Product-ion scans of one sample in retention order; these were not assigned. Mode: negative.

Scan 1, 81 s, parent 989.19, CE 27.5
m/z 340.84/5 383.12/2 485.14/7 503.04/25 545.25/13 574.89/4 587.04/3 605.04/16 647.17/6 665.01/100 707.24/17 748.62/5 749.25/21 767.14/15 827.03/89 869.29/7 911.10/28 928.66/4 929.26/5 971.19/8.

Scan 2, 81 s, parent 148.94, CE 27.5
m/z 75.76/1 100.01/1 100.91/13 106.85/1 120.81/3 131.04/1 148.93/100.

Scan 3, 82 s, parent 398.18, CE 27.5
m/z 175.02/4 217.98/100 219.05/10.

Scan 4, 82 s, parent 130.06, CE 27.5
m/z 130.02/100.

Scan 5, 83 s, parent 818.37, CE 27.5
m/z 485.20/3 617.20/8 626.40/3 656.17/16 677.27/30 698.07/15 698.97/2 707.15/27 737.17/87 737.90/3 758.34/57 772.89/2 779.19/100 780.15/3 788.22/63.

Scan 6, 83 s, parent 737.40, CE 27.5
m/z 536.36/2 575.26/7 596.28/17 617.21/13 626.20/18 656.09/92 657.01/5 665.17/4 677.21/88 698.16/100 698.83/6 707.17/77 707.88/2.

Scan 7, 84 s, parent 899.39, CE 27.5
m/z 485.40/2 647.32/6 698.26/13 707.21/3 737.15/37 737.83/5 758.23/18 779.22/24 788.17/14 809.27/2 818.30/100 819.54/3 827.08/8 839.37/65 860.27/91 861.04/2 869.16/37.

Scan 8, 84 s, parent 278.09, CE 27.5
m/z 101.04/7 115.99/14 158.02/6 160.90/11 187.93/100 200.13/3 218.05/13 230.00/46 259.99/12.

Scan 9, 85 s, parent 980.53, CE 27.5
m/z 485.19/3 647.28/4 665.14/2 677.32/4 728.46/6 779.53/11 787.97/5 808.97/3 818.33/41 827.00/3 839.56/17 860.25/15 860.88/7 869.19/14 899.34/100 901.00/2 920.33/34 920.97/10 941.43/49 950.43/21 962.34/2.

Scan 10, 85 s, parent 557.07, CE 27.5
m/z 188.09/12 230.16/5 278.07/100.

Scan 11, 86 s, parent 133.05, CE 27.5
m/z 133.16/100.

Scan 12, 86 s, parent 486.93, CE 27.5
m/z 200.12/4 243.02/100.

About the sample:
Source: Rattus norvegicus
Mass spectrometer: Thermo Q Exactive Orbitrap
Study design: Study of cerebral metabolite pools in rat brain after acute cocaine injection and after withdrawal following repeated cocaine, compared with controls.
Material: brain tissue
Method: negative mode, reversed phase C18-PFP
Sample: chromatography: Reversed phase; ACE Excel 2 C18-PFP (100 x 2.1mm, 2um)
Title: Cocaine administration and withdrawal
Repository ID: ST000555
